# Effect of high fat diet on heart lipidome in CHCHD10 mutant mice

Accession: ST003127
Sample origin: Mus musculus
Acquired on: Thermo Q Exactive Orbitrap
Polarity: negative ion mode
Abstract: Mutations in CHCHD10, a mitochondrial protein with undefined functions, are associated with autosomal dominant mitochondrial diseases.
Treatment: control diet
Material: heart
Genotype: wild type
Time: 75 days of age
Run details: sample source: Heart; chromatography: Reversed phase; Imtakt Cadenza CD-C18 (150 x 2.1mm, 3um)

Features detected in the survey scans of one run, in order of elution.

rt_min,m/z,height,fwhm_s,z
14.57,913.4571,7.7e4,14,1
14.57,917.5359,7.4e4,13,-
14.57,1197.7486,7.2e4,13,1
14.57,844.4547,7.2e4,14,-
14.57,823.4888,7.0e4,14,1
14.57,1104.4827,6.9e4,12,1
14.57,964.4546,6.1e4,13,-
14.57,1155.4821,5.6e4,16,1
14.57,1339.7343,4.3e4,11,1
14.59,924.5766,3.1e5,13,1
14.59,845.4703,2.4e5,14,1
14.59,910.5546,1.7e5,25,-
14.59,791.5166,6.5e4,14,1
14.59,858.4741,5.7e4,8,1
14.59,813.5403,5.1e4,14,-
14.59,669.4503,4.8e4,16,-
14.61,878.5943,7.3e4,11,1
14.65,909.5529,3.0e5,23,-
14.65,892.5540,7.3e4,13,-
14.65,911.5564,5.9e4,22,1
14.67,446.3764,1.3e5,13,1
14.67,732.4823,4.9e4,12,1
14.71,804.4805,2.1e5,12,1
14.71,853.5343,9.8e4,9,-
14.71,867.4782,7.3e4,9,1
14.71,748.5132,7.0e4,13,1
14.71,972.5212,5.4e4,13,1
14.73,901.5072,5.1e5,12,1
14.73,904.5335,1.8e5,12,1
14.73,918.4967,1.8e5,11,1
14.73,969.4919,1.3e5,9,1
14.73,693.4717,9.4e4,12,1
14.73,872.4676,9.1e4,11,1
14.73,986.4817,7.1e4,11,1
14.73,1031.4649,5.2e4,9,-
14.73,889.4556,4.5e4,8,-
14.73,960.5403,4.3e4,15,-
14.75,832.5512,9.2e4,14,-
14.75,907.5356,7.0e4,13,-
14.75,826.5171,5.3e4,8,1
14.75,1004.1873,5.0e4,12,1
14.77,891.4791,7.3e4,11,-
14.77,963.4776,6.2e4,13,1
14.77,854.5374,4.8e4,11,-
14.79,817.5356,1.4e5,19,1
14.79,968.5636,1.1e5,12,1
14.79,1122.5114,4.6e4,13,-
14.79,1589.0610,4.2e4,8,-
14.81,976.5054,7.8e4,14,1
14.81,917.5691,6.9e4,9,-
14.81,602.4826,6.0e4,11,-
14.83,719.4873,3.5e5,22,-
14.83,908.5182,2.2e5,12,-
14.83,843.5325,1.0e5,15,-
14.83,970.5176,8.3e4,13,1
14.83,790.5126,7.9e4,8,-
14.83,1037.4881,6.8e4,12,1
14.83,1070.4952,6.5e4,13,1
14.83,405.0169,4.5e4,7,-
14.85,986.5350,5.7e5,12,1
14.85,934.5219,2.0e5,15,-
14.85,1054.5230,1.9e5,12,1
14.85,1003.5255,1.7e5,14,1
14.85,1048.5054,1.3e5,12,1
14.85,998.4894,1.1e5,13,-
14.85,910.5147,9.5e4,9,1
14.85,212.6430,8.4e4,10,-
14.85,1066.4794,7.6e4,8,1
14.85,964.5389,6.9e4,13,1
14.85,820.5150,6.6e4,13,-
14.85,1116.4920,6.3e4,13,1
14.85,1544.8648,5.0e4,12,1
14.85,742.4824,4.8e4,8,-
14.85,1030.5426,4.3e4,8,-
14.85,890.5480,4.2e4,11,-
14.87,840.5319,5.9e5,13,1
14.87,935.5370,3.8e5,14,1
14.87,980.5184,2.5e5,10,1
14.87,830.4959,2.2e5,13,1
14.87,902.5290,1.8e5,9,1
14.87,1065.4928,5.2e4,13,-
14.87,991.6385,5.1e4,10,1
14.87,1063.4913,4.6e4,10,1
14.87,242.1763,4.3e4,7,-
14.88,944.5103,1.7e5,12,1
14.88,790.5409,1.6e5,10,1
14.88,995.5076,1.3e5,15,1
14.88,1002.5098,1.1e5,12,-
14.88,898.4841,8.8e4,14,1
14.88,695.4658,8.2e4,14,-
14.88,696.4692,6.3e4,6,-
14.90,988.5427,1.1e5,13,1
14.90,999.4927,7.3e4,10,1
14.90,893.4895,6.8e4,6,1
14.90,1012.4947,4.6e4,10,-
14.92,927.5222,5.1e5,13,1
14.92,989.4926,7.0e4,10,-
14.92,943.4942,5.4e4,12,-
14.94,895.5340,1.9e5,13,1
14.94,1028.5355,4.8e4,5,-
14.96,720.4904,1.6e5,21,1
14.96,1566.9623,8.7e4,34,-
14.98,1592.0686,2.0e5,12,1
14.98,944.5622,1.7e5,13,1
14.98,1110.2913,4.9e4,10,-
15.00,862.5604,4.4e5,19,1
15.00,934.4383,1.2e5,21,-
15.00,710.4775,9.5e4,13,1
15.00,907.4689,6.2e4,14,-
15.00,930.5472,4.8e4,20,-
15.00,271.2279,4.8e4,10,-
15.00,459.3271,4.3e4,7,-
15.02,1542.0540,6.6e4,8,-
15.02,1566.0538,6.4e4,10,-
15.02,886.4887,4.3e4,10,-
15.04,808.5495,1.6e5,15,1
15.04,931.4369,8.7e4,15,-
15.04,1045.4219,6.6e4,7,-
15.04,1041.4292,5.8e4,12,-
15.04,973.5925,5.4e4,10,1
15.04,309.1705,5.3e4,16,-
15.04,937.4393,4.4e4,13,-
15.04,646.5089,4.1e4,12,-
15.06,870.4696,2.5e5,15,-
15.06,892.5306,1.3e5,23,-
15.06,938.4571,1.3e5,18,-
15.06,906.4670,1.2e5,13,-
15.06,1007.4599,9.2e4,15,-
15.06,594.4347,5.2e4,8,-
15.06,1557.0124,5.0e4,7,1
15.08,1574.0212,5.4e5,10,1
15.08,526.4474,4.1e5,11,1
15.08,916.4657,3.8e5,15,1
15.08,844.4665,3.5e5,14,1
15.08,849.5045,3.2e5,13,1
15.08,884.4844,2.6e5,14,1
15.08,1596.0029,2.4e5,10,1
15.08,939.4724,2.2e5,15,1
15.08,984.4538,1.9e5,15,1
15.08,764.5242,1.5e5,13,1
15.08,900.4896,1.1e5,13,1
15.08,973.4416,1.1e5,15,1
15.08,932.4405,1.1e5,14,1
15.08,887.4599,8.8e4,15,1
15.08,837.4906,8.1e4,12,-
15.08,1567.0562,7.4e4,8,-
15.08,1058.4584,7.2e4,8,1
15.08,935.4413,7.0e4,21,-
15.08,1052.4400,6.7e4,14,1
15.08,1002.4261,6.6e4,16,1
15.08,956.4617,6.1e4,11,-
15.08,1000.4269,5.9e4,14,-
15.08,294.1787,5.6e4,27,-
15.08,1006.4427,5.4e4,13,-
15.08,473.2817,5.4e4,13,-
15.08,785.9253,4.9e4,6,-
15.10,543.4378,4.0e5,11,1
15.10,832.5137,3.5e5,15,-
15.10,990.4691,2.1e5,14,1
15.10,786.4478,1.5e5,12,1
15.10,868.5311,1.5e5,32,1
15.10,516.4186,1.3e5,11,1
15.10,912.4531,1.2e5,15,1
15.10,1543.0539,8.2e4,15,1
15.10,936.4362,7.9e4,13,-
15.10,312.1718,6.8e4,35,-
15.10,1475.0596,6.7e4,8,1
15.10,929.4419,5.1e4,11,-
15.10,999.4270,4.6e4,7,-
15.10,968.4762,4.4e4,9,-
15.10,649.9532,4.4e4,15,-
15.12,873.4927,1.4e5,14,-
15.12,812.4853,1.3e5,14,-
15.12,650.9488,7.8e4,15,-
15.12,870.5849,5.6e4,18,-
15.12,955.4463,5.4e4,8,-
15.12,723.5210,5.0e4,11,-
15.12,1065.9956,4.8e4,15,-
15.12,1042.4348,4.7e4,6,-
15.12,1046.4245,4.2e4,6,-
15.14,758.4978,4.0e5,13,1
15.14,765.5766,1.3e5,14,1
15.14,1001.4394,6.9e4,12,-
15.14,1008.4625,5.1e4,13,-
15.14,980.4414,4.3e4,8,1
15.16,750.5400,1.2e5,12,1
15.16,1524.0061,6.5e4,8,1
15.18,795.5181,3.1e5,13,1
15.18,1398.8102,1.5e5,11,1
15.18,686.4767,1.3e5,13,1
15.18,893.5602,9.5e4,15,-
15.18,886.5506,6.8e4,6,-
15.18,863.5067,6.1e4,7,-
15.18,871.5329,6.0e4,11,-
15.18,889.4572,5.5e4,9,-
15.18,1545.9889,5.3e4,7,1
15.18,1070.4148,4.4e4,16,-
15.20,821.4711,1.8e5,11,1
15.20,834.5657,1.3e5,19,1
15.20,673.5272,4.3e4,11,-
15.22,917.5681,4.7e4,4,-
15.23,804.4802,4.5e5,12,1
15.23,872.4678,9.3e4,7,1
15.23,866.4503,6.4e4,11,1
15.23,820.4545,5.4e4,13,-
15.23,854.5878,5.2e4,9,-
15.23,799.4882,4.8e4,11,-
15.25,900.5763,3.6e5,18,1
15.25,812.5237,5.8e4,5,-
15.25,794.4510,5.7e4,9,1
15.25,744.4971,5.6e4,14,-
15.25,1569.0726,5.5e4,14,-
15.25,602.4825,5.5e4,15,-
15.25,960.5270,5.4e4,12,1
15.25,968.5629,5.0e4,12,-
15.25,782.5344,5.0e4,12,-
15.27,362.8750,4.7e4,14,-
15.29,784.5137,3.8e5,14,1
15.29,954.5065,7.7e4,13,1
15.29,1024.5054,6.5e4,15,1
15.29,1048.5033,5.7e4,8,-
15.31,858.5654,3.5e5,12,1
15.31,816.5313,3.2e5,14,1
15.31,911.5367,2.2e5,14,1
15.31,823.5513,1.3e5,11,-
15.31,1030.5241,1.1e5,11,1
15.31,979.5257,1.0e5,13,1
15.31,878.5305,9.2e4,14,1
15.31,1568.0652,7.7e4,15,-
15.31,975.5058,5.3e4,11,-
15.31,946.5200,4.4e4,14,-
15.33,964.5379,3.5e5,14,1
15.33,820.5134,3.5e5,13,-
15.33,886.5156,1.6e5,13,1
15.33,956.5169,1.3e5,13,1
15.33,981.5262,1.3e5,13,1
15.33,928.5269,1.2e5,18,1
15.33,910.5185,1.1e5,11,-
15.33,948.5230,8.7e4,12,-
15.33,207.1430,7.0e4,12,-
15.33,978.5082,6.7e4,11,-
15.33,969.4905,6.1e4,12,-
15.33,1047.5112,4.5e4,15,-
15.33,995.4660,4.3e4,7,1
15.33,842.4941,4.3e4,9,-
15.33,936.5236,4.1e4,22,-
15.35,913.5405,4.4e5,13,1
15.35,962.5353,3.0e5,15,1
15.35,790.5397,2.6e5,14,1
15.35,766.5386,1.0e5,12,1
15.35,1026.5092,1.0e5,14,1
15.35,970.4914,7.7e4,7,1
15.35,1014.4974,5.2e4,8,-
15.35,926.5474,4.3e4,11,-
15.35,723.4972,4.3e4,9,-
15.37,958.5209,1.8e5,13,1
15.37,1266.9839,1.2e5,144,-
15.37,1049.5123,5.3e4,14,1
15.37,974.4917,5.3e4,13,-
15.37,1041.4907,4.9e4,9,1
15.39,774.5052,8.8e4,9,-
15.41,836.5222,1.9e5,14,1
15.43,812.5472,5.2e5,12,1
15.43,880.5335,8.9e4,9,-
15.43,1575.0710,7.7e4,9,1
15.43,235.9256,5.3e4,41,-
15.43,559.4731,4.4e4,23,-
15.45,926.5922,2.7e5,13,1
15.45,1527.0631,8.4e4,9,1
15.45,944.5091,4.8e4,18,1
15.45,805.4602,4.3e4,8,-
15.47,881.4779,3.1e5,12,1
15.47,949.4649,1.0e5,9,1
15.47,843.4779,7.7e4,11,-
15.47,844.4208,6.0e4,11,-
15.47,865.4619,5.7e4,12,-
15.47,945.5665,5.6e4,12,-
15.47,966.4511,5.0e4,7,-
15.47,912.4087,4.5e4,6,-
15.49,830.4813,4.4e5,12,1
15.49,909.5511,2.4e5,13,1
15.49,875.4600,1.3e5,12,1
15.49,1492.0122,1.1e5,7,1
15.49,808.5509,8.3e4,12,-
15.49,829.4631,8.2e4,11,-
15.49,1068.6689,7.3e4,12,-
15.49,897.4547,6.1e4,8,-
15.49,845.4259,5.6e4,11,-
15.49,1533.0193,4.9e4,8,1
15.51,831.5458,2.6e5,12,-
15.51,780.5513,1.8e5,13,1
15.51,803.4614,1.4e5,12,1
15.51,899.5338,6.4e4,11,1
15.51,872.4934,5.8e4,22,-
15.51,265.1475,5.1e4,49,-
15.51,759.5667,5.1e4,13,-
15.53,719.4641,2.0e5,18,1
15.53,898.4665,1.1e5,11,-
15.53,786.4728,8.8e4,9,-
15.53,943.4476,6.9e4,12,1
15.53,876.5405,6.1e4,9,1
15.53,886.4315,6.0e4,9,1
15.53,703.5359,5.7e4,13,1
15.53,871.4465,4.8e4,18,-
15.55,1165.6895,1.1e5,16,1
15.55,1263.7156,1.1e5,15,-
15.55,970.5266,4.8e4,14,-
15.57,839.5054,1.4e5,13,1
15.57,953.5402,1.2e5,11,1
15.57,793.5224,6.3e4,12,-
15.57,299.9187,4.5e4,26,-
15.59,939.5266,1.2e5,11,1
15.59,906.5497,4.7e4,12,-
15.59,969.5651,4.6e4,13,-
15.61,838.5611,3.4e5,16,1
15.61,748.4896,2.2e5,13,1
15.61,939.4868,2.1e5,16,2
15.61,1007.5109,5.5e4,9,-
15.61,973.4864,5.1e4,12,-
15.61,1332.6990,5.1e4,11,1
15.61,907.4926,4.9e4,15,-
15.61,897.5024,4.7e4,13,-
15.62,832.5499,2.1e5,14,1
15.62,930.4988,4.5e4,13,-
15.64,1247.7242,3.7e5,12,1
15.64,933.5012,1.0e5,15,-
15.64,1315.7112,8.9e4,12,1
15.64,866.5917,8.3e4,13,1
15.64,847.5507,6.9e4,26,-
15.64,326.1875,6.8e4,86,-
15.64,633.8850,4.3e4,20,-
15.66,860.5817,1.7e5,13,1
15.66,880.5104,1.4e5,12,1
15.66,602.4825,1.3e5,13,1
15.66,1264.7167,1.2e5,16,1
15.66,780.4800,1.2e5,12,1
15.66,797.4696,4.9e4,8,1
15.66,910.4393,4.5e4,5,-
15.66,948.4979,4.4e4,9,-
15.70,838.5193,3.5e5,12,-
15.70,892.4660,1.2e5,11,-
15.70,965.4866,1.0e5,13,2
15.70,634.8815,1.0e5,23,1
15.70,846.4708,9.1e4,11,-
15.70,911.4983,9.1e4,11,1
15.70,960.4531,7.4e4,11,1
15.70,873.4978,6.9e4,13,-
15.72,808.5142,5.5e5,16,1
15.72,843.5096,3.8e5,12,1
15.72,847.4861,3.4e5,11,1
15.72,898.4848,2.6e5,11,1
15.72,860.4963,1.8e5,12,1
15.72,837.4934,1.6e5,11,-
15.72,825.5044,1.4e5,12,1
15.72,1517.0551,1.2e5,8,1
15.72,820.4678,1.1e5,9,1
15.72,905.4812,1.0e5,11,1
15.72,1530.0696,9.9e4,8,1
15.72,1539.0362,9.9e4,9,1
15.72,915.4724,8.0e4,11,-
15.72,248.9217,7.4e4,32,-
15.72,602.8914,7.1e4,23,-
15.72,690.0048,6.7e4,58,-
15.72,1552.0506,6.4e4,5,1
15.72,970.5766,6.0e4,12,1
15.72,340.2030,6.0e4,19,-
15.72,740.5238,5.8e4,11,-
15.72,784.5496,5.8e4,12,1
15.72,914.4566,5.7e4,11,-
15.72,1526.0278,5.4e4,7,1
15.72,888.4549,5.1e4,7,1
15.72,833.4824,4.8e4,8,-
15.72,855.4658,4.8e4,8,-
15.72,829.4758,4.8e4,13,-
15.72,951.5870,4.7e4,5,-
15.72,983.4579,4.2e4,7,-
15.74,902.5918,4.7e5,13,1
15.74,821.5282,3.0e5,12,1
15.74,802.5498,2.0e5,13,1
15.74,868.5344,1.4e5,7,-
15.74,1508.0909,1.1e5,7,1
15.74,791.4984,1.0e5,13,-
15.74,811.4986,9.4e4,11,-
15.74,859.4863,9.3e4,12,-
15.74,842.4941,8.4e4,11,-
15.74,851.5191,7.7e4,8,1
15.74,894.4698,7.3e4,8,1
15.74,928.4862,4.7e4,8,-
15.74,899.5574,4.2e4,7,-
15.74,379.1557,4.1e4,6,-
15.76,839.5208,1.3e5,9,-
15.76,893.4701,5.9e4,12,-
15.76,952.5000,4.6e4,10,-
15.78,1029.5374,6.2e4,7,-
15.80,1012.5501,2.2e5,7,1
15.80,1221.7463,1.9e5,10,1
15.80,961.5499,1.7e5,7,-
15.80,795.5584,1.1e5,8,-
15.80,957.5116,1.0e5,15,2
15.80,1585.1172,8.5e4,5,1
